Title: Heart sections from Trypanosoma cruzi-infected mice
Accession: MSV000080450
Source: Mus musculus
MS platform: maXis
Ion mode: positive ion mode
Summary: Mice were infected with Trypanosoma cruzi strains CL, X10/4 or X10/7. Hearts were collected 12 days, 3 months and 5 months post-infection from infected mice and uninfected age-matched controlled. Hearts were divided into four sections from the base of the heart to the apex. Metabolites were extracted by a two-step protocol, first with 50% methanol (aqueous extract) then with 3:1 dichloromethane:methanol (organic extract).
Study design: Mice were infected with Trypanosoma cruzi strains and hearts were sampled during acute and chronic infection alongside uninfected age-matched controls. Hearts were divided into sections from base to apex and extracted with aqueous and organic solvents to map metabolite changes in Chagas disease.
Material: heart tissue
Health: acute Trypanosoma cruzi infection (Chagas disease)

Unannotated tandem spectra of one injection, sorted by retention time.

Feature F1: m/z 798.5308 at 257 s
86.1002 18
125.0038 16
184.0765 100
185.0784 5

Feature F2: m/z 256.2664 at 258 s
81.0770 3
83.0902 4
84.0857 13
93.0769 4
96.0835 7
99.9972 2
117.9939 3
121.1040 4
150.9718 3
198.1374 3
210.2221 2
217.0882 3
238.2634 6
256.2664 100

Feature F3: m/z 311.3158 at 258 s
79.0571 34
81.0735 50
83.0885 100
86.0658 20
95.0897 35
97.0686 23
107.0899 18
108.0464 26
121.1044 26
156.0834 28
268.2671 19
275.2775 30
293.2888 32
311.3179 27

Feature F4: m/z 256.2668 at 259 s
79.0583 4
81.0728 6
83.0866 1
84.0848 16
85.0905 3
95.0891 2
98.0997 7
124.1162 2
125.1433 1
132.0043 2
154.1646 2
182.1951 2
254.2007 1
256.2654 100

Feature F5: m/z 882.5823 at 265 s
86.0999 17
125.0033 13
184.0762 100
185.0796 6

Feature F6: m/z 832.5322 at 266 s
86.1000 18
125.0032 14
184.0761 100
185.0786 5

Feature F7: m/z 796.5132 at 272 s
86.0999 19
125.0034 17
184.0765 100
185.0797 11

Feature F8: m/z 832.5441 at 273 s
86.0999 20
125.0031 13
184.0767 100

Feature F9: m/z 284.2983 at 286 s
81.0714 11
83.0888 11
84.0857 34
94.0710 7
105.0479 7
110.0981 13
121.1067 10
144.0085 12
210.2307 10
240.2706 10
266.2848 10
282.2786 7
284.2987 100

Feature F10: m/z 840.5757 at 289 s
86.0999 22
125.0033 18
184.0766 100
185.0799 6

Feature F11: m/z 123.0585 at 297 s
78.0397 38
80.0539 51
80.0964 7
105.0485 13
123.0589 100

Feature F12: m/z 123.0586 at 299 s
80.0537 51
83.0641 38
96.0468 17
108.0708 9
123.0572 100

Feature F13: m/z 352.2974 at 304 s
81.0724 11
82.0680 24
83.0544 7
86.1004 68
87.1021 7
96.0838 11
98.9852 23
121.1075 7
125.0035 100
143.0190 7
149.1405 8
184.0758 69
256.2639 7
264.2734 51

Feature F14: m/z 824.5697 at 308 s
86.0997 20
125.0029 14
184.0764 100
185.0792 5

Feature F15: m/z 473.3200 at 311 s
99.0113 7
147.1182 23
149.1240 7
173.0415 11
174.0444 8
174.9424 7
249.0706 100
250.0709 15
305.1351 65
306.1373 11
361.1952 81
362.1927 23
417.2512 19
471.3335 8

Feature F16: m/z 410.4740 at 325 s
83.0904 9
86.1027 14
109.1092 6
125.0050 6
184.0862 9
185.0146 7
185.0831 5
186.2244 16
207.9669 6
264.2707 9
276.1724 11
410.4727 100

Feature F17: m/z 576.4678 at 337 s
77.0097 36
85.1037 19
86.0988 12
87.1041 6
105.0034 100
107.0003 6
125.0030 8
143.0142 6
184.0760 58
273.2140 5
275.1861 4
345.2067 14
531.4077 21
532.4182 16

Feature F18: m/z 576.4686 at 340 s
77.0087 36
85.1031 17
86.1026 12
97.0696 7
101.0126 7
105.0047 64
106.0715 8
123.0155 12
125.0037 38
183.0807 8
184.0761 100
187.0586 7
273.1877 10
531.4106 33

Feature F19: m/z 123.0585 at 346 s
80.0537 14
81.0533 10
83.0653 40
90.9308 5
96.0506 11
106.0296 9
123.0583 100

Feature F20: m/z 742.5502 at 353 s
79.0578 6
81.0740 8
83.0899 4
86.1005 17
91.0579 4
95.0892 4
125.0028 22
184.0768 100
185.0796 6
599.5042 6
601.5234 8

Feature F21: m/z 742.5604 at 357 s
81.0736 7
86.0999 24
95.0887 5
125.0034 20
184.0769 100
185.0784 8

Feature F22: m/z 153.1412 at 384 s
94.0694 7
95.0667 9
111.1026 12
124.0946 25
125.0742 6
125.1212 15
153.1423 100

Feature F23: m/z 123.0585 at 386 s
80.0548 100
96.0489 20
99.9711 12
106.0346 8
106.0677 12
123.0593 16

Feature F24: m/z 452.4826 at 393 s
81.0737 3
85.1038 3
88.0780 6
102.0965 6
107.0877 2
121.0024 2
144.1430 2
200.2045 12
211.1437 2
228.2331 12
256.2673 8
284.3044 3
448.7352 3
452.4883 100

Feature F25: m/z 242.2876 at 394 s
103.0561 9
133.0538 11
145.0357 10
146.0451 5
185.0955 8
207.1353 6
242.2864 100

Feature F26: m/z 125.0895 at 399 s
81.0555 26
81.0731 17
83.0620 79
84.0498 23
96.0495 54
107.0646 48
125.0856 100

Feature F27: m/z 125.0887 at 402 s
82.0700 29
83.0648 100
84.0608 36

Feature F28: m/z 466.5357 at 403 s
88.0775 4
95.0911 5
105.0767 6
125.0024 4
160.0332 6
184.0749 4
214.2526 8
228.2324 5
242.2786 4
256.2626 4
284.3010 5
464.4915 6
464.5236 4
466.5373 100

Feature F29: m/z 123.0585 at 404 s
78.0429 24
80.0525 63
80.0958 7
80.1038 7
83.0642 88
95.0535 10
96.0486 12
105.0494 13
123.0599 100

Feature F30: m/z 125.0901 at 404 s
83.0651 84
84.0495 66
84.0668 15
97.0439 21
107.0675 44
108.0676 17
125.0888 100
